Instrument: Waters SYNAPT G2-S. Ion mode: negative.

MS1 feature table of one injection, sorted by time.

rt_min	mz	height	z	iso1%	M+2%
9.29	738.506	1.0e3	-	-	-
9.29	841.434	9.6e2	-	-	-
9.29	873.545	9.4e2	-	-	-
9.29	715.508	7.3e2	-	-	-
9.29	1072.756	7.1e2	-	-	-
9.30	814.464	2.5e3	1	46	-
9.30	520.304	2.1e3	-	-	-
9.30	474.262	1.9e3	-	-	-
9.30	792.482	1.7e3	-	-	-
9.30	863.417	1.5e3	1	51	-
9.30	879.413	1.3e3	-	-	-
9.30	527.260	1.1e3	-	-	-
9.30	392.127	1.1e3	-	-	-
9.30	824.390	1.0e3	-	-	-
9.30	840.421	8.1e2	-	-	-
9.30	845.406	6.5e2	-	-	-
9.32	183.012	1.5e3	-	-	-
9.32	837.401	1.4e3	-	-	-
9.32	900.503	1.1e3	1	55	-
9.32	758.381	9.5e2	-	-	-
9.32	885.456	8.6e2	-	-	-
9.32	784.391	8.3e2	-	-	-
9.32	465.100	7.7e2	-	-	-
9.32	765.523	6.8e2	-	-	-
9.34	586.312	4.2e3	-	-	-
9.34	475.261	3.2e3	-	-	-
9.34	823.415	1.9e3	-	-	-
9.34	562.314	1.7e3	-	-	-
9.34	393.171	1.4e3	-	-	-
9.34	524.303	1.3e3	-	-	-
9.34	821.367	1.3e3	-	-	-
9.34	925.482	8.2e2	-	-	-
9.34	791.358	7.3e2	-	-	-
9.37	481.299	1.4e3	-	-	-
9.37	216.854	1.3e3	-	-	-
9.37	438.266	1.1e3	-	-	-
9.37	904.527	1.1e3	-	-	-
9.37	748.566	5.5e2	-	-	-
9.38	459.231	2.5e3	-	-	-
9.38	757.376	1.8e3	-	-	-
9.38	742.383	1.5e3	-	-	-
9.38	838.464	6.1e2	-	-	-
9.40	662.330	2.0e3	1	37	-
9.40	559.303	1.8e3	-	-	-
9.40	687.336	1.1e3	-	-	-
9.40	853.305	1.1e3	-	-	-
9.40	879.515	6.5e2	-	-	-
9.42	467.278	2.7e3	1	41	-
9.42	851.560	1.9e3	-	-	-
9.42	409.235	1.7e3	-	-	-
9.42	457.235	1.4e3	-	-	-
9.42	879.451	1.0e3	-	-	-
9.42	807.589	5.8e2	-	-	-
9.42	1014.506	5.0e2	-	-	-
9.43	855.591	3.7e3	-	-	-
9.43	433.235	1.6e3	-	-	-
9.43	539.298	1.3e3	-	-	-
9.43	907.481	1.2e3	-	-	-
9.43	773.395	1.1e3	-	-	-
9.43	893.492	7.9e2	-	-	-
9.43	1015.522	7.3e2	-	-	-
9.43	831.502	6.9e2	-	-	-
9.45	435.251	3.4e3	-	-	-
9.45	293.207	3.3e3	-	-	-
9.45	544.265	3.2e3	-	-	-
9.45	622.208	2.0e3	1	50	-
9.45	433.214	1.7e3	-	-	-
9.45	879.441	1.5e3	-	-	-
9.45	710.358	1.3e3	-	-	-
9.45	626.219	1.1e3	-	-	-
9.45	1025.463	1.1e3	1	67	-
9.45	903.555	9.0e2	-	-	-
9.45	796.578	7.1e2	-	-	-
9.45	612.252	7.1e2	-	-	-
9.45	789.384	6.3e2	-	-	-
9.45	955.543	6.2e2	-	-	-
9.45	877.433	6.1e2	-	-	-
9.45	907.316	5.3e2	-	-	-
9.47	480.304	1.8e3	-	-	-
9.47	923.500	1.4e3	-	-	-
9.47	767.359	1.2e3	-	-	-
9.47	909.487	1.1e3	-	-	-
9.47	941.520	1.1e3	1	62	-
9.47	581.309	1.1e3	-	-	-
9.47	791.396	9.4e2	-	-	-
9.47	857.604	8.8e2	-	-	-
9.47	723.508	7.6e2	-	-	-
9.47	977.482	5.9e2	-	-	-
9.49	805.577	3.4e3	-	-	-
9.49	902.528	1.9e3	-	-	-
9.49	602.209	1.6e3	-	-	-
9.49	737.350	1.5e3	-	-	-
9.49	923.509	1.0e3	-	-	-
9.49	783.395	8.4e2	-	-	-
9.49	884.452	7.7e2	-	-	-
9.49	667.306	7.6e2	-	-	-
9.49	773.584	7.5e2	-	-	-
9.50	765.341	2.1e3	-	-	-
9.50	797.279	2.0e3	1	52	-
9.50	781.411	1.9e3	-	-	-
